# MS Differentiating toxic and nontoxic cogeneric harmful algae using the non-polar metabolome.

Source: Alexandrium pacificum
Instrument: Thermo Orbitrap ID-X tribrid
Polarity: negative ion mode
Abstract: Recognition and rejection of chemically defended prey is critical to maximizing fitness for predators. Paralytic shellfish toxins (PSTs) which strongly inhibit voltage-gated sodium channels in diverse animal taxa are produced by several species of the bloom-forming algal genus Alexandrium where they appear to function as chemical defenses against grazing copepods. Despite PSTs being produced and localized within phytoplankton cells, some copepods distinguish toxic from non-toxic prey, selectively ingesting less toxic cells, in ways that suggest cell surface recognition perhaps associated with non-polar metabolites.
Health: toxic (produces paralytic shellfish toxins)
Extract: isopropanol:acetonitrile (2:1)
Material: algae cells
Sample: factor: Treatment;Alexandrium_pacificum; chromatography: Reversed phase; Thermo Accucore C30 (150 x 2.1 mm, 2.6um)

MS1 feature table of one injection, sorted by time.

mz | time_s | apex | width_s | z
307.096 | 49 | 3.6e5 | 4 | 1
365.137 | 49 | 2.2e5 | 6 | -
500.921 | 49 | 2.0e5 | 6 | -
487.306 | 49 | 1.7e5 | 8 | -
497.335 | 49 | 1.7e5 | 9 | 1
321.111 | 49 | 1.6e5 | 6 | -
375.122 | 49 | 1.5e5 | 5 | -
349.106 | 49 | 1.5e5 | 4 | -
502.918 | 49 | 1.2e5 | 4 | -
239.093 | 49 | 1.2e5 | 7 | -
501.921 | 49 | 1.1e5 | 4 | -
215.869 | 49 | 1.1e5 | 10 | -
451.175 | 49 | 1.1e5 | 5 | -
319.095 | 49 | 1.0e5 | 4 | -
296.078 | 49 | 1.0e5 | 6 | -
337.142 | 49 | 9.9e4 | 6 | -
367.134 | 49 | 9.3e4 | 6 | -
279.101 | 49 | 8.6e4 | 4 | -
363.121 | 49 | 2.9e5 | 4 | -
351.121 | 49 | 2.8e5 | 4 | 1
349.142 | 49 | 2.5e5 | 6 | -
371.096 | 49 | 2.0e5 | 6 | -
409.164 | 49 | 1.7e5 | 6 | -
347.126 | 49 | 1.6e5 | 5 | -
393.132 | 49 | 1.4e5 | 4 | -
261.138 | 49 | 1.4e5 | 7 | -
333.111 | 49 | 1.4e5 | 6 | -
379.116 | 49 | 1.4e5 | 6 | -
297.869 | 49 | 1.3e5 | 7 | -
361.106 | 49 | 1.1e5 | 4 | -
375.158 | 49 | 1.1e5 | 6 | -
443.154 | 49 | 1.0e5 | 6 | -
323.127 | 49 | 9.7e4 | 5 | -
391.116 | 49 | 9.1e4 | 6 | -
341.160 | 49 | 8.9e4 | 8 | -
393.169 | 50 | 3.4e5 | 6 | 1
335.127 | 50 | 3.0e5 | 6 | 1
407.148 | 50 | 3.0e5 | 5 | 1
379.153 | 50 | 2.6e5 | 6 | -
377.137 | 50 | 2.3e5 | 5 | 1
391.153 | 50 | 2.1e5 | 6 | 1
407.184 | 50 | 1.9e5 | 7 | -
485.165 | 50 | 1.8e5 | 6 | -
405.169 | 50 | 1.8e5 | 6 | 1
423.179 | 50 | 1.7e5 | 6 | -
297.135 | 50 | 1.5e5 | 6 | -
471.185 | 50 | 1.5e5 | 3 | -
405.132 | 50 | 1.2e5 | 7 | -
477.190 | 50 | 1.2e5 | 7 | -
433.164 | 50 | 1.1e5 | 7 | -
395.148 | 50 | 1.1e5 | 4 | -
463.175 | 50 | 1.1e5 | 7 | -
381.168 | 50 | 9.9e4 | 6 | -
455.154 | 50 | 9.6e4 | 7 | -
493.222 | 50 | 9.0e4 | 8 | -
351.139 | 50 | 9.0e4 | 4 | -
449.159 | 50 | 8.8e4 | 5 | -
283.119 | 50 | 8.6e4 | 7 | -
421.164 | 50 | 2.2e5 | 6 | -
465.190 | 50 | 1.7e5 | 7 | -
437.195 | 50 | 1.5e5 | 7 | -
419.148 | 50 | 1.3e5 | 6 | -
447.180 | 50 | 1.2e5 | 7 | -
413.143 | 50 | 1.2e5 | 6 | -
463.211 | 50 | 1.2e5 | 8 | -
479.206 | 50 | 1.2e5 | 7 | -
353.137 | 50 | 1.2e5 | 6 | -
395.184 | 50 | 1.1e5 | 6 | -
505.222 | 50 | 1.1e5 | 7 | -
491.206 | 50 | 1.1e5 | 7 | -
361.142 | 50 | 1.0e5 | 5 | -
419.184 | 50 | 1.0e5 | 7 | -
315.145 | 50 | 9.5e4 | 7 | -
459.224 | 50 | 8.6e4 | 9 | -
209.834 | 51 | 3.2e5 | 8 | -
449.195 | 51 | 2.0e5 | 8 | -
435.179 | 51 | 1.8e5 | 7 | -
212.911 | 51 | 1.7e5 | 8 | -
275.824 | 51 | 1.6e5 | 7 | -
389.137 | 51 | 1.6e5 | 7 | -
363.158 | 51 | 1.5e5 | 5 | -
273.828 | 51 | 1.5e5 | 7 | -
162.842 | 51 | 1.4e5 | 3 | -
385.112 | 51 | 1.4e5 | 6 | -
421.200 | 51 | 1.3e5 | 7 | -
403.153 | 51 | 1.2e5 | 7 | -
385.166 | 51 | 1.0e5 | 8 | -
417.169 | 51 | 9.8e4 | 5 | -
543.207 | 51 | 9.6e4 | 6 | -
375.202 | 51 | 9.2e4 | 6 | -
461.195 | 51 | 8.6e4 | 8 | -
193.816 | 52 | 5.2e5 | 6 | -
689.404 | 52 | 2.2e5 | 8 | -
471.186 | 52 | 1.6e5 | 4 | -
483.149 | 52 | 1.3e5 | 5 | -
451.211 | 52 | 1.3e5 | 7 | -
433.200 | 52 | 1.3e5 | 7 | -
377.174 | 52 | 1.3e5 | 8 | -
288.937 | 52 | 1.3e5 | 13 | -
527.212 | 52 | 1.2e5 | 6 | -
273.135 | 52 | 1.1e5 | 7 | -
365.173 | 52 | 1.1e5 | 5 | -
391.189 | 52 | 1.1e5 | 6 | -
283.155 | 52 | 1.1e5 | 7 | -
387.158 | 52 | 1.0e5 | 5 | -
173.435 | 52 | 9.8e4 | 22 | -
163.847 | 52 | 9.7e4 | 6 | -
427.159 | 52 | 9.6e4 | 6 | -
513.196 | 52 | 9.6e4 | 4 | -
485.201 | 52 | 9.5e4 | 7 | -
515.212 | 52 | 8.8e4 | 6 | -
317.160 | 52 | 8.7e4 | 8 | -
329.161 | 52 | 8.6e4 | 9 | -
453.138 | 52 | 8.6e4 | 4 | -
520.350 | 52 | 8.6e4 | 3 | -
499.181 | 52 | 1.6e5 | 6 | -
203.799 | 52 | 1.4e5 | 4 | -
457.170 | 52 | 1.4e5 | 4 | -
643.398 | 52 | 1.4e5 | 6 | 1
469.170 | 52 | 1.3e5 | 5 | -
429.138 | 52 | 1.3e5 | 7 | -
226.979 | 52 | 1.2e5 | 6 | -
661.338 | 52 | 1.1e5 | 13 | -
243.756 | 52 | 1.1e5 | 9 | -
441.138 | 52 | 1.1e5 | 7 | -
239.761 | 52 | 1.1e5 | 6 | -
195.103 | 52 | 1.1e5 | 6 | -
387.202 | 52 | 1.1e5 | 9 | -
371.171 | 52 | 1.0e5 | 8 | -
313.166 | 52 | 1.0e5 | 7 | -
767.459 | 52 | 1.0e5 | 4 | -
241.759 | 52 | 9.9e4 | 3 | -
483.186 | 52 | 9.7e4 | 6 | -
299.150 | 52 | 9.3e4 | 9 | -
325.129 | 52 | 9.1e4 | 8 | -
357.155 | 52 | 9.1e4 | 8 | -
525.197 | 52 | 8.9e4 | 7 | -
327.145 | 52 | 8.8e4 | 7 | -
653.427 | 53 | 4.3e5 | 7 | 1
164.839 | 53 | 1.5e5 | 7 | -
435.216 | 53 | 1.1e5 | 8 | -
345.155 | 53 | 1.1e5 | 8 | -
343.139 | 53 | 1.0e5 | 7 | -
309.135 | 53 | 1.0e5 | 10 | -
507.238 | 53 | 1.0e5 | 8 | -
413.218 | 53 | 9.4e4 | 10 | -
385.187 | 53 | 9.0e4 | 8 | -
242.176 | 53 | 1.3e5 | 7 | -
1009.705 | 53 | 1.1e5 | 4 | 1
397.187 | 53 | 9.2e4 | 9 | -
167.834 | 54 | 2.9e5 | 7 | -
467.154 | 54 | 1.1e5 | 8 | -
373.187 | 54 | 1.1e5 | 9 | -
415.198 | 54 | 1.0e5 | 7 | -
172.832 | 54 | 1.0e5 | 15 | -
209.085 | 54 | 1.0e5 | 7 | -
651.411 | 54 | 9.9e4 | 6 | -
431.229 | 54 | 9.6e4 | 8 | -
417.213 | 54 | 9.6e4 | 8 | -
415.234 | 54 | 9.2e4 | 13 | -
401.218 | 54 | 9.0e4 | 11 | -
257.820 | 54 | 3.8e5 | 7 | -
255.823 | 54 | 3.7e5 | 7 | -
174.956 | 54 | 2.8e5 | 42 | -
172.830 | 54 | 2.6e5 | 11 | -
163.897 | 54 | 2.3e5 | 9 | -
385.223 | 54 | 1.4e5 | 9 | -
259.817 | 54 | 1.4e5 | 7 | -
219.846 | 54 | 1.3e5 | 8 | -
343.176 | 54 | 1.3e5 | 6 | -
221.843 | 54 | 1.2e5 | 3 | -
403.197 | 54 | 1.1e5 | 8 | -
690.407 | 54 | 1.0e5 | 8 | -
174.829 | 54 | 1.0e5 | 12 | -
371.207 | 54 | 9.9e4 | 9 | -
487.256 | 54 | 8.9e4 | 10 | -
170.833 | 55 | 4.3e5 | 12 | -
168.836 | 55 | 3.6e5 | 9 | -
751.339 | 55 | 1.2e5 | 6 | 1
357.192 | 55 | 1.1e5 | 9 | -
443.229 | 55 | 1.1e5 | 10 | -
429.213 | 55 | 1.0e5 | 8 | -
229.145 | 55 | 9.0e4 | 9 | -
399.202 | 55 | 8.7e4 | 9 | -
299.187 | 55 | 1.3e5 | 9 | -
445.245 | 55 | 1.1e5 | 11 | -
156.981 | 55 | 9.3e4 | 18 | -
571.275 | 55 | 8.9e4 | 8 | -
689.177 | 55 | 8.8e4 | 8 | -
159.975 | 56 | 2.1e5 | 19 | -
350.126 | 56 | 1.9e5 | 8 | -
325.202 | 56 | 1.7e5 | 9 | -
311.187 | 56 | 1.4e5 | 12 | -
246.960 | 56 | 1.4e5 | 9 | -
343.212 | 56 | 9.8e4 | 7 | -
173.926 | 57 | 2.2e5 | 24 | -
221.118 | 57 | 1.1e5 | 9 | -
255.161 | 57 | 9.1e4 | 9 | -
807.490 | 57 | 2.0e5 | 4 | -
843.467 | 57 | 1.2e5 | 6 | 1
589.286 | 57 | 8.6e4 | 13 | -
688.326 | 58 | 1.7e5 | 2 | 1
341.197 | 58 | 1.3e5 | 10 | -
273.081 | 58 | 1.3e5 | 8 | -
313.202 | 58 | 8.9e4 | 11 | -
339.217 | 58 | 1.4e5 | 14 | -
221.082 | 58 | 1.3e5 | 8 | -
651.203 | 58 | 1.0e5 | 8 | 1
662.240 | 59 | 1.9e5 | 6 | 1
399.239 | 59 | 1.0e5 | 15 | -
687.180 | 59 | 9.8e4 | 8 | 1
672.269 | 59 | 3.7e5 | 6 | 1
269.176 | 59 | 1.3e5 | 9 | -
719.406 | 59 | 1.2e5 | 9 | 1
357.228 | 59 | 1.1e5 | 16 | -
729.435 | 60 | 3.8e5 | 11 | 1
589.334 | 60 | 2.6e5 | 6 | 1
684.327 | 60 | 1.7e5 | 5 | 1
1093.763 | 60 | 1.4e5 | 6 | 1
632.365 | 60 | 1.1e5 | 6 | 1
413.255 | 60 | 1.0e5 | 23 | -
355.212 | 60 | 8.7e4 | 14 | -
683.429 | 60 | 1.8e5 | 10 | 1
307.907 | 60 | 9.5e4 | 14 | -
243.161 | 60 | 9.2e4 | 7 | -
271.192 | 61 | 1.8e5 | 8 | -
1115.705 | 62 | 1.1e5 | 9 | -
321.814 | 62 | 8.7e4 | 16 | -
191.108 | 63 | 2.4e5 | 7 | -
285.207 | 63 | 1.4e5 | 10 | 1
1009.705 | 63 | 1.3e5 | 5 | 1
327.218 | 63 | 1.2e5 | 17 | -
329.233 | 63 | 1.1e5 | 7 | -
457.281 | 63 | 1.0e5 | 12 | -
199.851 | 63 | 9.5e4 | 21 | -
437.201 | 63 | 8.7e4 | 10 | -
534.229 | 63 | 4.0e5 | 9 | 1
1113.708 | 64 | 4.3e5 | 12 | 1
1165.650 | 64 | 1.3e5 | 6 | 1
385.259 | 64 | 1.1e5 | 23 | -
219.103 | 64 | 9.0e4 | 7 | -
766.297 | 64 | 1.9e5 | 6 | -
642.290 | 64 | 1.9e5 | 9 | 1
1067.702 | 64 | 1.6e5 | 13 | 1
420.251 | 64 | 1.3e5 | 9 | 1
1156.625 | 64 | 1.1e5 | 5 | 1
283.192 | 65 | 2.7e5 | 9 | 1
652.319 | 65 | 1.4e5 | 10 | 1
353.233 | 65 | 1.2e5 | 12 | -
720.307 | 65 | 9.2e4 | 5 | 1
769.316 | 65 | 8.9e4 | 7 | 1
493.318 | 65 | 1.2e5 | 9 | 1
638.354 | 65 | 1.1e5 | 14 | 1
807.490 | 67 | 2.4e5 | 8 | -
293.176 | 67 | 1.5e5 | 9 | -
843.467 | 67 | 1.4e5 | 7 | 1
808.494 | 68 | 1.1e5 | 9 | 1
337.238 | 69 | 1.2e5 | 9 | -
341.233 | 70 | 2.4e5 | 14 | -
719.340 | 70 | 1.5e5 | 4 | -
427.234 | 70 | 1.2e5 | 17 | -
499.172 | 71 | 4.4e5 | 9 | 1
525.239 | 71 | 9.7e4 | 6 | -
421.155 | 72 | 2.0e5 | 9 | 1
801.288 | 72 | 2.0e5 | 7 | 1
687.310 | 72 | 8.7e4 | 6 | -
677.281 | 73 | 8.8e4 | 8 | -
367.249 | 73 | 1.6e5 | 21 | 1
673.344 | 74 | 2.3e5 | 2 | -
684.342 | 74 | 1.2e5 | 10 | 1
707.305 | 74 | 1.1e5 | 7 | 1
297.207 | 75 | 2.0e5 | 16 | -
383.244 | 75 | 1.3e5 | 24 | -
384.124 | 76 | 1.2e5 | 8 | -
255.197 | 76 | 1.1e5 | 9 | -
502.339 | 76 | 9.3e4 | 8 | 1
208.098 | 77 | 2.6e5 | 8 | -
429.250 | 77 | 1.4e5 | 12 | -
710.324 | 77 | 2.3e5 | 8 | 1
285.208 | 77 | 1.2e5 | 10 | -
1155.622 | 78 | 4.6e5 | 6 | 1
1165.651 | 78 | 2.2e5 | 6 | 1
562.956 | 78 | 1.6e5 | 5 | -
381.264 | 78 | 1.8e5 | 13 | -
787.337 | 79 | 5.3e5 | 8 | 1
355.249 | 79 | 2.1e5 | 13 | -
711.318 | 79 | 1.9e5 | 9 | -
411.275 | 79 | 9.0e4 | 19 | -
289.181 | 79 | 8.8e4 | 13 | -
833.328 | 79 | 2.5e5 | 9 | 1
293.140 | 79 | 2.2e5 | 9 | 1
399.275 | 79 | 1.5e5 | 21 | -
1393.702 | 79 | 1.3e5 | 6 | 1
543.282 | 79 | 1.3e5 | 8 | 1
415.270 | 79 | 9.8e4 | 17 | -
397.260 | 79 | 9.5e4 | 25 | -
673.344 | 80 | 3.2e5 | 7 | 1
455.302 | 80 | 1.0e5 | 23 | -
311.223 | 81 | 3.2e5 | 15 | -
536.345 | 81 | 2.2e5 | 8 | 1
323.223 | 81 | 1.3e5 | 11 | -
327.254 | 81 | 3.6e5 | 9 | 1
985.517 | 81 | 2.8e5 | 22 | 1
371.280 | 81 | 2.0e5 | 8 | -
572.271 | 82 | 2.0e5 | 8 | -
343.249 | 82 | 1.5e5 | 10 | 1
441.286 | 82 | 1.0e5 | 19 | -
669.258 | 82 | 5.5e5 | 8 | -
369.264 | 82 | 2.2e5 | 22 | 1
624.271 | 83 | 2.2e5 | 8 | 1
547.251 | 83 | 1.8e5 | 9 | 1
833.403 | 84 | 1.3e5 | 8 | 1
258.901 | 84 | 9.4e4 | 14 | -
1127.724 | 85 | 1.1e5 | 6 | -
509.277 | 86 | 2.0e5 | 9 | 1
546.257 | 86 | 2.0e5 | 8 | -
309.207 | 86 | 1.1e5 | 12 | -
670.261 | 86 | 2.3e5 | 8 | 1
293.213 | 87 | 1.1e5 | 8 | -
735.337 | 87 | 8.6e4 | 8 | -
325.238 | 87 | 4.6e5 | 15 | 1
529.258 | 87 | 1.4e5 | 10 | 1
197.808 | 88 | 1.5e5 | 4 | -
463.271 | 88 | 1.4e5 | 18 | 1
195.811 | 88 | 1.3e5 | 3 | -
558.328 | 88 | 1.3e5 | 7 | 1
505.011 | 88 | 1.0e5 | 36 | -
291.197 | 88 | 2.5e5 | 9 | 1
321.174 | 89 | 2.9e5 | 8 | 1
200.859 | 89 | 2.3e5 | 26 | -
612.953 | 89 | 1.6e5 | 5 | -
395.280 | 89 | 1.3e5 | 20 | -
593.242 | 89 | 1.2e5 | 12 | -
574.286 | 91 | 1.6e5 | 8 | 1
813.353 | 91 | 1.5e5 | 8 | 1
309.174 | 91 | 2.8e5 | 8 | 1
511.292 | 91 | 2.4e5 | 7 | -
721.365 | 91 | 2.2e5 | 8 | 1
384.283 | 91 | 1.3e5 | 8 | -
580.349 | 92 | 4.2e5 | 8 | 1
412.226 | 92 | 1.0e5 | 6 | -
194.989 | 92 | 9.7e4 | 28 | -
536.233 | 92 | 2.1e5 | 7 | 1
823.467 | 92 | 1.4e5 | 6 | 1
422.255 | 93 | 3.4e5 | 6 | 1
490.243 | 93 | 3.3e5 | 6 | 1
671.349 | 93 | 2.1e5 | 7 | 1
376.249 | 93 | 1.5e5 | 7 | 1
275.202 | 93 | 1.3e5 | 8 | -
409.296 | 93 | 1.7e5 | 27 | 1
1018.633 | 93 | 1.4e5 | 6 | 1
556.349 | 93 | 1.1e5 | 8 | 1
542.747 | 94 | 1.1e5 | 7 | -
446.313 | 94 | 2.0e5 | 7 | -
574.320 | 94 | 1.9e5 | 7 | -
212.911 | 94 | 1.3e5 | 26 | -
463.217 | 96 | 3.9e5 | 11 | 1
481.258 | 96 | 2.7e5 | 8 | 1
473.005 | 97 | 9.9e4 | 17 | -
341.212 | 97 | 1.9e5 | 11 | -
353.200 | 97 | 1.6e5 | 8 | -
477.271 | 97 | 9.7e4 | 6 | -
343.227 | 98 | 2.7e5 | 11 | -
424.271 | 99 | 8.9e4 | 6 | -
492.259 | 99 | 1.1e5 | 4 | -
173.435 | 99 | 1.0e5 | 17 | -
445.254 | 100 | 9.1e4 | 5 | -
297.244 | 101 | 4.6e5 | 6 | 1
359.222 | 101 | 1.3e5 | 17 | -
293.213 | 101 | 8.6e4 | 8 | -
341.269 | 101 | 1.7e5 | 18 | -
435.312 | 101 | 1.1e5 | 7 | -
337.029 | 101 | 9.2e4 | 8 | -
651.300 | 102 | 4.5e5 | 7 | 1
397.238 | 102 | 1.3e5 | 7 | -
397.227 | 102 | 1.1e5 | 6 | -
464.256 | 102 | 9.8e4 | 4 | -
578.248 | 102 | 9.6e4 | 5 | -
427.307 | 102 | 1.8e5 | 28 | -
291.008 | 102 | 1.4e5 | 44 | -
742.340 | 102 | 1.2e5 | 8 | -
1167.732 | 103 | 5.2e5 | 5 | 1
674.352 | 103 | 5.0e5 | 8 | 1
771.381 | 103 | 1.7e5 | 7 | 1
720.344 | 103 | 1.1e5 | 8 | 1
508.269 | 103 | 9.6e4 | 8 | -
537.308 | 103 | 8.8e4 | 5 | -
293.180 | 103 | 5.1e5 | 7 | 1
448.261 | 103 | 3.2e5 | 6 | 1
546.345 | 103 | 3.2e5 | 8 | 1
441.322 | 103 | 2.1e5 | 18 | -
1144.680 | 103 | 1.6e5 | 4 | 1
483.333 | 103 | 1.3e5 | 8 | 1
736.323 | 103 | 9.2e4 | 8 | -
397.296 | 104 | 2.9e5 | 13 | 1
596.336 | 104 | 2.6e5 | 8 | 1
365.269 | 104 | 2.2e5 | 5 | 1
371.280 | 104 | 1.9e5 | 8 | -
327.254 | 104 | 1.8e5 | 7 | 1
433.181 | 104 | 1.7e5 | 4 | 1
